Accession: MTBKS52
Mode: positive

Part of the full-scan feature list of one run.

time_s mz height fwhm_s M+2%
465 485.239 3.4e1 3 -
465 238.141 1.6e1 5 -
465 137.131 3.8e1 3 -
469 141.957 3.5e1 8 -
469 111.982 2.7e1 9 -
469 111.515 1.7e1 7 -
471 157.999 1.5e1 14 -
472 115.961 1.9e1 8 -
473 679.239 3.0e1 11 -
474 257.216 7.0e1 4 -
474 1222.531 1.5e1 3 -
475 513.266 4.4e1 7 -
475 273.209 1.5e1 6 -
475 568.300 8.4e1 9 -
475 608.306 6.1e1 6 -
475 273.217 2.1e1 5 -
476 113.962 5.7e1 5 -
476 283.236 5.0e1 4 -
476 169.972 2.3e1 5 -
476 548.277 1.5e1 3 -
476 636.209 5.2e1 8 -
477 511.264 2.1e1 5 -
477 510.266 1.6e1 5 -
478 115.964 2.1e1 5 -
478 130.963 6.3e1 79 -
478 186.951 5.3e1 5 -
478 257.223 4.9e1 5 -
478 602.347 3.7e1 3 -
478 159.960 1.9e1 7 -
479 301.244 8.4e1 9 -
479 112.012 3.7e1 22 -
479 532.286 2.7e1 5 -
480 637.203 1.7e1 4 -
480 143.958 1.7e1 8 -
481 128.950 5.7e1 9 -
481 641.241 2.2e1 5 -
481 485.285 1.8e1 5 -
483 393.095 1.5e1 3 -
483 241.878 1.8e1 4 -
483 111.517 1.6e1 11 -
484 143.954 1.7e1 4 -
485 186.953 6.2e1 9 -
485 100.505 1.9e1 27 -
486 139.986 1.6e1 3 -
487 149.019 1.9e1 5 -
487 111.982 3.2e1 12 -
487 110.014 2.9e1 23 -
489 241.881 1.7e1 4 -
490 154.990 1.5e1 4 -
490 171.989 1.7e1 5 -
491 141.958 4.0e1 14 -
491 111.977 2.1e1 4 -
491 100.508 1.8e1 3 -
494 128.948 6.5e1 34 -
496 186.955 5.4e1 13 -
496 250.168 1.5e1 4 -
497 111.519 1.8e1 9 -
498 141.953 3.4e1 9 -
499 110.014 3.9e1 5 -
499 171.989 1.5e1 6 -
500 111.982 3.3e1 6 -
500 100.505 2.5e1 17 -
502 145.933 2.3e1 6 -
504 112.953 2.7e1 5 -
506 141.957 4.5e1 12 -
506 154.983 2.0e1 5 -
508 115.960 1.8e1 4 -
508 112.956 1.7e1 12 -
510 265.100 5.5e1 4 -
510 143.955 1.8e1 6 -
510 186.951 5.5e1 13 -
512 141.959 4.5e1 6 -
514 113.961 7.0e1 101 -
514 387.163 2.8e1 7 -
514 139.985 2.0e1 7 -
515 184.972 1.7e1 6 -
517 241.880 1.9e1 3 -
517 128.948 6.0e1 39 -
519 265.098 7.7e1 4 -
519 186.952 5.3e1 9 -
519 111.515 1.6e1 12 -
521 265.100 5.4e1 7 -
521 157.999 1.9e1 4 -
522 143.959 2.1e1 4 -
524 154.989 1.6e1 4 -
525 111.978 2.9e1 5 -
525 113.959 5.4e1 6 -
525 241.877 1.9e1 9 -
526 157.077 1.6e1 4 -
527 143.957 1.7e1 5 -
528 184.983 1.6e1 7 -
529 169.970 2.1e1 7 -
531 139.982 2.4e1 5 -
531 158.000 1.7e1 8 -
531 275.196 1.6e1 3 -
532 100.505 3.0e1 15 -
533 130.963 5.6e1 11 -
533 186.951 4.9e1 7 -
534 186.955 4.8e1 12 -
534 110.015 2.9e1 22 -
536 159.960 1.9e1 4 -
536 111.977 1.8e1 6 -
537 141.955 3.9e1 14 -
537 184.978 1.8e1 8 -
540 100.506 2.0e1 11 -
540 115.960 1.7e1 8 -
540 139.983 2.5e1 6 -
540 154.982 1.6e1 5 -
541 100.503 1.8e1 10 -
542 128.953 5.9e1 4 -
542 111.516 1.6e1 16 -
543 486.088 6.6e1 3 -
543 186.952 4.8e1 8 -
543 411.158 3.0e1 3 -
543 147.059 2.3e1 3 -
543 491.085 2.1e1 2 -
543 426.132 1.9e1 3 -
543 143.954 1.5e1 6 -
544 369.159 5.5e1 13 -
544 489.223 5.4e1 5 -
544 321.029 2.6e1 6 -
545 419.219 7.0e1 7 -
545 129.047 1.4e1 4 -
545 405.204 7.3e1 7 -
545 440.084 2.2e1 3 -
545 811.288 2.1e1 6 -
545 235.003 2.0e1 6 -
546 145.928 1.9e1 5 -
546 106.072 2.3e1 6 -
548 119.040 1.5e1 5 -
548 489.214 3.0e1 3 -
548 222.047 1.8e1 4 -
549 171.987 1.7e1 6 -
549 128.949 5.9e1 24 -
549 281.094 5.0e1 4 -
550 796.317 7.4e1 4 -
550 420.216 2.4e1 4 -
550 790.354 7.9e1 3 -
550 141.959 3.3e1 4 -
550 411.168 2.2e1 5 -
552 100.503 1.5e1 3 -
552 169.974 2.4e1 5 -
553 111.979 2.5e1 8 -
553 281.099 4.0e1 5 -
554 139.985 2.2e1 20 -
554 143.955 1.6e1 6 -
555 130.963 6.0e1 24 -
555 288.278 2.7e1 7 -
556 288.286 3.3e1 9 -
556 186.954 5.6e1 17 -
558 111.981 2.5e1 14 -
558 241.878 1.7e1 3 -
558 145.928 1.7e1 7 -
559 169.975 2.4e1 5 -
559 100.505 2.4e1 19 -
560 141.955 4.5e1 10 -
561 139.982 2.4e1 17 -
562 115.961 1.5e1 3 -
563 143.956 1.9e1 5 -
564 112.955 1.5e1 8 -
566 111.519 1.5e1 6 -
567 141.958 5.8e1 8 -
567 156.967 1.5e1 4 -
570 186.956 4.6e1 3 -
570 159.961 1.6e1 6 -
570 157.999 1.6e1 6 -
571 128.946 5.0e1 4 -
571 112.956 2.0e1 10 -
572 115.962 2.3e1 9 -
573 130.964 5.1e1 20 -
573 241.882 1.9e1 5 -
573 140.990 1.5e1 5 -
573 111.516 1.5e1 3 -
574 141.954 4.3e1 5 -
575 169.972 1.6e1 5 -
575 110.015 3.2e1 44 -
575 111.514 1.5e1 7 -
576 139.983 2.5e1 10 -
577 100.506 3.5e1 5 -
578 115.964 2.1e1 8 -
578 145.927 1.8e1 3 -
578 111.517 1.5e1 8 -
580 258.882 1.7e1 5 -
580 275.193 3.7e1 8 -
580 169.971 2.0e1 5 -
581 275.201 3.4e1 7 -
581 333.199 2.7e1 4 -
581 157.996 1.4e1 6 -
582 111.977 2.0e1 5 -
584 141.957 4.6e1 10 -
587 169.977 1.4e1 4 -
587 145.923 1.4e1 5 -
589 275.196 3.4e1 9 -
589 111.519 1.6e1 5 -
589 157.999 1.5e1 12 -
590 130.963 4.7e1 4 -
590 159.960 1.6e1 4 -
590 112.954 1.5e1 5 -
590 128.949 5.2e1 22 -
591 183.078 5.8e1 11 -
591 115.964 2.4e1 5 -
595 169.972 1.6e1 6 -
595 182.981 1.7e1 4 -
597 141.959 6.1e1 12 -
597 130.965 4.7e1 9 -
597 139.986 2.1e1 3 -
597 143.958 2.1e1 7 -
598 128.950 4.9e1 17 -
598 111.979 2.5e1 8 -
600 184.977 2.7e1 4 -
600 158.001 1.5e1 5 -
601 130.962 4.7e1 7 -
602 460.260 5.4e1 6 -
602 241.878 2.1e1 11 -
602 182.972 1.9e1 5 -
603 112.957 2.0e1 9 -
603 115.966 1.9e1 3 -
603 446.240 5.9e1 8 -
603 113.961 5.8e1 48 -
603 437.177 4.6e1 5 -
604 110.015 3.8e1 48 -
604 415.207 8.2e1 7 -
604 141.957 4.7e1 11 -
604 416.202 2.6e1 8 -
604 143.955 2.4e1 6 -
606 415.201 7.9e1 8 -
606 318.289 3.7e1 4 -
606 139.985 2.9e1 9 -
606 446.245 5.6e1 6 -
607 460.264 3.8e1 5 -
607 157.999 1.7e1 5 -
607 461.256 1.4e1 4 -
608 184.981 2.0e1 8 -
608 113.013 1.5e1 16 -
609 415.198 5.1e1 7 -
610 186.953 5.2e1 40 -
611 115.961 2.5e1 6 -
612 130.960 4.0e1 5 -
612 169.973 1.8e1 8 -
613 100.505 2.9e1 42 -
613 295.223 3.0e1 4 -
614 1032.493 2.3e1 11 -
614 111.514 1.9e1 4 -
614 346.288 5.1e1 6 -
615 143.954 2.5e1 10 -
616 128.950 4.3e1 13 -
616 139.987 2.7e1 4 -
616 571.224 2.2e1 3 -
616 367.637 2.8e1 9 -
616 360.306 2.2e1 7 -
617 366.137 4.9e1 6 -
617 515.307 4.5e1 4 -
617 705.812 3.4e1 6 -
618 367.140 8.2e1 11 -
618 243.209 2.1e1 6 -
618 704.816 2.1e1 6 -
618 573.217 1.5e1 5 -
618 335.239 8.3e1 8 -
618 261.217 8.0e1 9 -
618 677.363 4.7e1 7 -
618 705.323 3.9e1 8 -
618 696.379 2.5e1 4 -
618 369.137 1.7e1 4 -
618 406.181 1.5e1 4 -
619 130.962 3.5e1 15 -
619 615.283 1.7e1 8 -
619 368.140 4.2e1 9 -
619 376.295 2.0e1 5 -
620 404.323 3.3e1 5 -
620 1032.519 2.0e1 6 -
621 404.328 3.0e1 6 -
622 139.981 2.4e1 6 -
622 113.963 4.9e1 3 -
623 346.288 1.7e1 3 -
623 390.312 6.7e1 11 -
623 241.882 2.3e1 6 -
623 115.962 2.1e1 9 -
623 341.259 1.9e1 4 -
624 732.283 2.1e1 5 -
624 376.302 1.6e1 7 -
624 141.959 4.7e1 9 -
624 660.342 3.3e1 6 -
624 569.217 2.1e1 4 -
625 382.256 3.4e1 7 -
625 730.279 6.5e1 4 -
626 113.960 3.9e1 3 -
627 390.304 4.8e1 4 -
627 452.223 2.5e1 3 -
628 184.977 1.9e1 7 -
628 182.970 1.5e1 5 -
628 186.954 4.7e1 6 -
628 540.300 4.4e1 8 -
629 143.954 1.9e1 4 -
629 169.978 1.7e1 3 -
630 492.257 4.7e1 11 -
630 452.240 2.4e1 7 -
630 140.988 1.6e1 5 -
630 145.931 1.5e1 7 -
632 130.963 3.0e1 5 -
633 695.388 5.5e1 8 -
634 540.291 3.3e1 6 -
634 243.199 1.6e1 5 -
634 112.956 1.6e1 9 -
634 113.961 5.9e1 58 -
634 617.244 2.8e1 3 -
634 143.955 2.2e1 5 -
635 261.215 7.1e1 4 -
635 293.201 3.5e1 8 -
635 515.311 2.6e1 8 -
635 732.276 1.8e1 10 -
635 169.972 1.8e1 3 -
635 113.012 1.6e1 7 -
635 139.983 3.3e1 26 -
635 497.297 3.2e1 4 -
636 354.265 5.7e1 7 -
636 733.280 1.9e1 6 -
636 367.636 1.8e1 3 -
637 186.955 3.9e1 4 -
637 468.298 3.1e1 4 -
638 368.128 1.7e1 6 -
639 111.518 2.0e1 12 -
641 275.202 2.6e1 3 -
641 701.344 2.4e1 3 -
641 293.206 2.3e1 6 -
641 140.992 1.5e1 2 -
641 468.286 2.9e1 4 -
641 169.969 1.8e1 7 -
642 520.316 5.7e1 4 -
642 115.961 2.6e1 6 -
643 617.247 2.8e1 3 -
644 184.982 2.5e1 10 -
644 452.231 1.9e1 5 -
644 115.958 2.0e1 3 -
644 111.982 1.8e1 7 -
644 494.299 1.5e1 5 -
646 182.978 1.8e1 3 -
647 186.955 4.3e1 4 -
647 477.263 3.3e1 3 -
647 143.956 2.6e1 6 -
648 141.955 5.7e1 35 -
648 112.513 1.4e1 13 -
648 113.013 1.5e1 17 -
649 111.516 2.5e1 7 -
651 115.958 2.0e1 3 -
651 157.078 1.6e1 4 -
653 117.959 1.7e1 7 -
653 110.015 2.9e1 41 -
655 110.015 2.9e1 41 -
655 184.979 2.2e1 4 -
655 1016.500 2.4e1 5 -
655 241.886 1.8e1 4 -
655 157.998 1.6e1 11 -
656 154.982 1.6e1 4 -
656 331.125 1.5e1 3 -
657 115.960 2.7e1 4 -
657 577.258 2.3e1 4 -
657 140.991 1.7e1 3 -
657 143.957 2.5e1 7 -
657 101.067 1.4e1 8 -
659 100.505 3.4e1 14 -
659 1016.529 2.8e1 5 -
660 143.960 2.3e1 5 -
660 430.878 1.6e1 4 -
660 494.319 1.4e1 5 -
661 317.198 1.6e1 7 -
661 169.973 1.6e1 4 -
662 278.213 6.4e1 4 -
662 140.987 2.4e1 5 -
663 130.962 2.7e1 10 -
663 317.206 1.5e1 8 -
664 696.384 1.8e1 3 -
664 488.240 1.8e1 4 -
664 143.954 2.5e1 4 -
665 487.230 6.2e1 5 -
665 113.009 1.5e1 8 -
666 141.957 4.9e1 4 -
666 561.165 2.3e1 4 -
666 529.225 1.6e1 5 -
667 558.164 4.8e1 5 21
667 140.992 1.5e1 4 -
668 241.884 2.3e1 4 -
670 112.956 1.5e1 5 -
670 291.187 2.0e1 8 -
671 184.978 2.3e1 5 -
671 983.536 1.5e1 4 -
672 500.259 5.9e1 4 -
672 527.231 8.0e1 6 -
673 143.954 2.4e1 6 -
673 338.261 2.7e1 4 -
674 186.949 3.2e1 9 -
674 115.962 2.2e1 17 -
674 580.273 5.6e1 13 -
674 636.181 1.7e1 5 -
675 157.077 1.7e1 14 -
675 619.246 5.7e1 6 -
675 412.199 5.2e1 6 -
675 547.277 1.6e1 4 -
676 601.255 6.0e1 8 -
676 633.188 4.7e1 8 -
676 288.621 2.3e1 6 -
